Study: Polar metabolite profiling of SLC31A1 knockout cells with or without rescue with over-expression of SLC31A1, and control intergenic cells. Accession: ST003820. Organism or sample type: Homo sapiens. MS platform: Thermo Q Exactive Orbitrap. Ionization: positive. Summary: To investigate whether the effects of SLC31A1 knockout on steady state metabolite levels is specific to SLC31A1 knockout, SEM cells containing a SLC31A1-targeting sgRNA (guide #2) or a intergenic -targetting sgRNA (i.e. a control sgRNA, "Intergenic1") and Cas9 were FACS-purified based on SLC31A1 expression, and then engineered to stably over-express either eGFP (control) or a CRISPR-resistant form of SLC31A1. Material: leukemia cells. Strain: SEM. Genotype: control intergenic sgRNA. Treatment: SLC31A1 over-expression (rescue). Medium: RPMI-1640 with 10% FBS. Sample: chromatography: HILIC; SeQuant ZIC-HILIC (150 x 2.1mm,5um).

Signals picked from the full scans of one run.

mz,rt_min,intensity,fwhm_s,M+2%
386.196,1.75,1.1e6,14,-
823.640,1.75,9.4e5,16,-
81.505,1.75,9.3e5,17,-
300.199,1.75,8.9e5,11,-
692.523,1.75,8.6e5,11,-
760.644,1.75,8.5e5,11,-
81.618,1.75,5.9e5,6,-
90.290,1.75,5.6e5,8,-
770.606,1.78,3.3e6,22,-
748.581,1.78,3.1e6,24,-
766.574,1.78,3.1e6,17,-
634.453,1.78,2.3e6,14,-
361.175,1.78,2.3e6,13,-
546.400,1.78,2.2e6,13,-
742.538,1.78,1.4e6,24,-
401.208,1.78,1.2e6,35,-
883.606,1.78,7.3e5,13,-
502.276,1.78,6.2e5,6,-
421.233,1.81,2.6e6,21,-
690.542,1.81,2.2e6,19,-
796.584,1.81,2.2e6,22,-
291.170,1.81,1.8e6,21,-
388.212,1.81,1.7e6,49,-
406.244,1.81,1.5e6,14,-
392.207,1.81,1.4e6,19,-
716.523,1.81,1.4e6,21,-
251.154,1.81,1.3e6,21,-
301.164,1.81,1.3e6,19,-
125.000,1.81,1.3e6,25,-
400.217,1.81,1.3e6,52,-
628.538,1.81,1.2e6,16,-
399.251,1.81,1.2e6,8,-
410.218,1.81,1.0e6,24,-
165.139,1.81,9.1e5,38,-
363.177,1.81,8.3e5,11,-
272.149,1.81,8.0e5,13,-
87.175,1.81,7.7e5,9,-
352.321,1.81,7.2e5,32,-
679.511,1.81,6.4e5,14,-
770.568,1.83,3.5e6,30,-
